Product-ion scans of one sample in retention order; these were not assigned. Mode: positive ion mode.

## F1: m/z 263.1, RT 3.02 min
**> 33 %** 263.1
**8–33 %** 95.0	219.9	221.4	225.5	245.0	252.6	261.1	261.5
**≤ 8 %** 153.0

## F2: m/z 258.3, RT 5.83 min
**> 33 %** 258.3
**8–33 %** 125.1	170.6	180.0	189.0	198.6	216.9	253.3	256.3	256.3

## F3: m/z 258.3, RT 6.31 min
**> 33 %** 258.3
**8–33 %** 169.2	179.0	256.3
**≤ 8 %** 123.1	161.1	216.9	230.7	238.0	256.3

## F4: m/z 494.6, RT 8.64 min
**> 33 %** 494.6
**8–33 %** 220.9	227.0	288.9	356.9	362.9	381.3	434.1	452.8	494.4

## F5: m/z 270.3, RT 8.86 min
**> 33 %** 270.3
**8–33 %** 135.1	203.0	248.9
**≤ 8 %** 122.1	135.0	159.0	159.0	226.9	227.1

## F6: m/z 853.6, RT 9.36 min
**> 33 %** 495.3	496.3
**8–33 %** 159.0	216.9	381.3	385.2	430.9	447.9	584.9	676.8

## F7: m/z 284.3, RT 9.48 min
**> 33 %** 284.3
**≤ 8 %** 90.2	158.9	224.0	244.9	266.3	267.3	282.3	284.4

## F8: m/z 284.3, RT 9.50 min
**> 33 %** 284.3
**≤ 8 %** 90.7	188.0	203.9	219.1	226.6	266.3	267.3	282.3	284.2

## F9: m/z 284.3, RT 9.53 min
**> 33 %** 284.3
**≤ 8 %** 97.1	98.1	109.1	144.1	219.1	257.0	266.3	268.3	282.3

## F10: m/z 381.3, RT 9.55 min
**> 33 %** 381.3
**8–33 %** 200.9	220.1
**≤ 8 %** 108.0	129.0	190.0	262.9	337.2	381.1

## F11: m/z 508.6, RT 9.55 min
**> 33 %** 508.6
**8–33 %** 159.0	187.4	256.3	263.1	271.3	389.0	446.5	469.1	484.4

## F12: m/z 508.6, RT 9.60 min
**> 33 %** 508.6
**8–33 %** 227.0	387.3
**≤ 8 %** 139.0	159.0	184.9	242.3	262.9	308.9	442.0

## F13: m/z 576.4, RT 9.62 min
**> 33 %** 576.4
**8–33 %** 226.9	254.2	442.9	533.2	573.4
**≤ 8 %** 385.3	525.8	540.9	573.9

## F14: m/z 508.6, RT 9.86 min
**> 33 %** 508.6
**8–33 %** 306.9
**≤ 8 %** 159.0	227.0	254.6	359.9	372.2	465.2	492.5	505.3

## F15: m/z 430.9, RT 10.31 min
**> 33 %** 227.0
**8–33 %** 159.0	320.9	362.9	429.3
**≤ 8 %** 177.7	184.9	187.3	210.4	431.3

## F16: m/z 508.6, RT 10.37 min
**> 33 %** 508.6
**8–33 %** 159.0	227.0	245.3	256.3	508.3
**≤ 8 %** 151.0	237.6	348.8	467.0

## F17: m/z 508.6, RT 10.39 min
**> 33 %** 508.6
**8–33 %** 441.3
**≤ 8 %** 222.0	227.0	243.9	254.3	270.3	326.9	508.5	508.7

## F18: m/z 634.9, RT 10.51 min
**> 33 %** 227.0	362.9	430.9
**8–33 %** 67.8	159.0	197.2	294.9	425.6	498.9	566.9

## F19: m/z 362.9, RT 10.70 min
**> 33 %** 159.0	227.0
**8–33 %** 51.3	92.5	227.0	228.0	295.0	361.1
**≤ 8 %** 79.5	91.0

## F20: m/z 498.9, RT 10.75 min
**> 33 %** 227.0
**8–33 %** 159.0	184.9	294.9	298.9	362.9	495.6	496.3	496.6	496.8

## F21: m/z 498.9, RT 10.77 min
**> 33 %** 227.0
**8–33 %** 159.0	294.9	320.9	362.9	430.9	495.6	495.6	496.6
**≤ 8 %** 228.0

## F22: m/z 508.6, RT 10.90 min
**> 33 %** 508.6
**8–33 %** 306.9
**≤ 8 %** 168.0	226.9	252.9	256.3	307.8	329.2	339.4	417.3

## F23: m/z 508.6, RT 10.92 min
**> 33 %** 508.6
**8–33 %** 227.0	441.3
**≤ 8 %** 240.3	306.9	373.2	381.1	439.2	442.3	442.9

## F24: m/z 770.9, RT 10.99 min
**> 33 %** 227.0	430.9	566.9
**8–33 %** 159.0	294.9	362.9	498.9	634.9	702.9	770.9

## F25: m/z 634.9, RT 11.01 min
**> 33 %** 227.0	362.9	430.9
**8–33 %** 159.0	235.1	363.9	498.9	499.9	566.9	631.4

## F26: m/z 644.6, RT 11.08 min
**> 33 %** 644.6
**8–33 %** 227.0	264.1	294.9
**≤ 8 %** 122.6	184.9	212.1	640.9	642.5	644.4

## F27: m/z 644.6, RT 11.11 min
**> 33 %** 644.6
**8–33 %** 227.0
**≤ 8 %** 252.9	305.2	321.8	472.9	473.9	498.9	642.9	644.4

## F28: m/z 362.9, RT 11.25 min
**> 33 %** 159.0	227.0
**≤ 8 %** 141.1	158.5	160.0	226.9	227.6	229.0	361.1	363.2

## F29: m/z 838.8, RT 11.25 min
**> 33 %** 227.0	566.9
**8–33 %** 159.0	294.9	362.9	430.9	498.9	634.9	702.9	770.8

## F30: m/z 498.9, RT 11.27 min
**> 33 %** 227.0
**8–33 %** 159.0	294.9	362.9	495.6
**≤ 8 %** 228.0	295.9	388.9	496.3	497.3

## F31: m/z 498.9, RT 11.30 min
**> 33 %** 227.0
**8–33 %** 159.0	228.0	362.9	495.6	496.6
**≤ 8 %** 294.9	295.9	318.9	430.9

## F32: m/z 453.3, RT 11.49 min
**> 33 %** 453.3
**8–33 %** 187.0	453.5
**≤ 8 %** 124.2	184.9	188.0	216.9	261.0	320.9	451.2

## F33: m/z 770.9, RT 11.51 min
**> 33 %** 227.0	362.9	430.9	498.9	566.9
**8–33 %** 159.0	228.0	516.9	583.5	634.9

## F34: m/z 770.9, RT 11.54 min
**> 33 %** 227.0	362.9	430.9	498.9
**8–33 %** 159.0	227.0	229.0	566.9	634.9	702.9

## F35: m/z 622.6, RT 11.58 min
**> 33 %** 604.6	622.6
**8–33 %** 226.9	256.3	257.3	311.3	352.9	366.4	420.8	605.6

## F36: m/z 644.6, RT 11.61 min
**> 33 %** 644.6
**≤ 8 %** 159.0	227.0	277.2	320.0	370.9	592.8	607.4	613.4	642.4

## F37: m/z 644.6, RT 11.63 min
**> 33 %** 644.6
**≤ 8 %** 160.0	190.0	322.9	362.9	430.9	540.3	546.4	577.4	642.4

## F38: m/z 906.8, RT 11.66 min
**> 33 %** 227.0
**8–33 %** 159.0	294.9	362.9	430.9	498.9	566.9	634.9	702.9	770.9

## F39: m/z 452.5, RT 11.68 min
**> 33 %** 452.5
**8–33 %** 259.0
**≤ 8 %** 108.0	257.0	301.0	382.3	383.0	413.3	452.3	452.8

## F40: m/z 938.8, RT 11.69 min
**> 33 %** 227.0
**8–33 %** 159.0	362.9	430.9	498.9	522.6	634.9	702.9	770.9	802.8

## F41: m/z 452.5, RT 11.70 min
**> 33 %** 452.5
**8–33 %** 188.0	228.3	381.3
**≤ 8 %** 187.0	242.3	259.0	362.9	382.3	449.3

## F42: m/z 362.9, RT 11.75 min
**> 33 %** 159.0	227.0
**8–33 %** 138.8	150.0	229.0	363.2
**≤ 8 %** 91.0	161.0	228.0	297.9

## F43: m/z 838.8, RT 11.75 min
**> 33 %** 227.0	430.9	566.9	702.9
**8–33 %** 46.7	294.9	362.9	567.9	634.9	771.9

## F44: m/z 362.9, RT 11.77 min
**> 33 %** 159.0	227.0
**8–33 %** 228.0
**≤ 8 %** 109.2	212.5	229.0	360.3	361.2	362.7	363.0

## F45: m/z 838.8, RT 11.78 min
**> 33 %** 227.0	362.9	566.9	702.9
**8–33 %** 159.0	228.0	430.9	498.9	634.9	770.8

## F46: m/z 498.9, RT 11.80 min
**> 33 %** 227.0
**8–33 %** 159.0	362.9	430.9	495.6
**≤ 8 %** 159.0	294.9	431.9	496.2	496.6

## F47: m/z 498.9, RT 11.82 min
**> 33 %** 227.0
**8–33 %** 159.0	228.0	362.9	496.3
**≤ 8 %** 294.9	430.9	495.6	496.6	497.3

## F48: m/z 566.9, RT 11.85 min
**> 33 %** 159.0	227.0	294.9	362.9	430.9
**8–33 %** 363.9	364.9	431.9	566.6
**≤ 8 %** 228.0

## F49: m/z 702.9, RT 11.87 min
**> 33 %** 227.0	430.9	498.9
**8–33 %** 159.0	228.0	229.0	294.9	362.9	431.9	566.9

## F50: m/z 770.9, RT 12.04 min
**> 33 %** 227.0
**8–33 %** 159.0	362.9	430.9	498.9	499.9	566.9	634.9
**≤ 8 %** 228.0	702.9

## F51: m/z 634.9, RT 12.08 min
**> 33 %** 159.0	227.0	362.9	430.9
**8–33 %** 294.9	498.9
**≤ 8 %** 146.1	157.0	227.0	363.9

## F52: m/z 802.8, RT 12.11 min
**> 33 %** 227.0
**8–33 %** 159.0	228.0	231.1	362.9	409.7	430.9	498.9	566.9	634.9

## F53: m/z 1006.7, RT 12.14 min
**> 33 %** 227.0
**8–33 %** 159.0	294.9	362.9	430.9	467.5	634.9	645.6	702.9	770.9

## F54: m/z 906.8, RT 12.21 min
**> 33 %** 227.0	362.9	634.9	702.9
**8–33 %** 159.0	294.9	430.9	498.9	566.9	770.9

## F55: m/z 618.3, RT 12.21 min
**> 33 %** 315.1	317.1	333.1	335.1	521.2	522.2	523.2	577.3	578.3
**8–33 %** 579.3

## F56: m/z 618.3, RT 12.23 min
**> 33 %** 315.1	333.1	335.1	521.2	523.2	577.3	578.3
**8–33 %** 316.1	317.1	579.3

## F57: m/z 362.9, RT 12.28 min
**> 33 %** 159.0	227.0
**8–33 %** 229.0
**≤ 8 %** 91.0	91.7	158.8	250.0	277.1	293.0	361.2

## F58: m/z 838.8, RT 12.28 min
**> 33 %** 227.0	430.9	702.9
**8–33 %** 159.0	229.0	362.9	498.9	566.9	704.9	770.8

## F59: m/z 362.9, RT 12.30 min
**> 33 %** 159.0	227.0
**≤ 8 %** 91.0	95.6	158.8	161.0	215.0	360.2	361.2	363.2

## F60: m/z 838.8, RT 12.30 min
**> 33 %** 227.0	430.9
**8–33 %** 159.0	294.9	305.2	362.9	431.9	566.9	634.9	702.9

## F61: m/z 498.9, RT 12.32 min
**> 33 %** 227.0
**8–33 %** 159.0	362.9
**≤ 8 %** 91.0	228.0	294.9	430.9	496.3	496.6	497.3

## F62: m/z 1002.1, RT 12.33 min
**> 33 %** 227.0	466.5	467.5
**8–33 %** 159.0	362.9	430.9	459.3	468.5	566.9	702.9

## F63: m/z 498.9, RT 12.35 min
**> 33 %** 227.0
**8–33 %** 159.0	362.9	430.9
**≤ 8 %** 228.0	294.9	363.9	495.6	496.6	497.3

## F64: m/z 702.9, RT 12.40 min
**> 33 %** 159.0	227.0	430.9	498.9
**8–33 %** 228.0	362.9	431.9	566.9	634.9	702.9

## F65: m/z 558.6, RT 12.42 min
**> 33 %** 558.6
**≤ 8 %** 218.9	221.9	227.0	347.2	362.9	493.1	526.8	556.4	556.6

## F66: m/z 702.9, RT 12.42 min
**> 33 %** 159.0	226.9	362.9	430.9
**8–33 %** 160.0	425.8	431.9	498.9	567.9	634.9

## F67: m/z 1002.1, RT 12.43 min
**> 33 %** 466.5	467.5
**8–33 %** 227.0	430.9	566.9	702.9	838.8
**≤ 8 %** 447.9	810.8	1000.0

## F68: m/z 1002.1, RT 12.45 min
**> 33 %** 466.5
**8–33 %** 227.0	362.9	467.5	702.9	838.8
**≤ 8 %** 167.1	466.7	566.9	567.9

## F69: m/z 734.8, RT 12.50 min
**> 33 %** 159.0	226.9	362.9	430.9
**8–33 %** 228.0	298.9	321.9	369.7	498.9	510.8

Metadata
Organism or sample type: Cyanobacteria
MS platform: maXis
Preparation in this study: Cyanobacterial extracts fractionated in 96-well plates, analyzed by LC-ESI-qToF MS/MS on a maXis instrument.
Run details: method: LC-ESI-qToF MS/MS, maXis
Title: Cyanobacteria
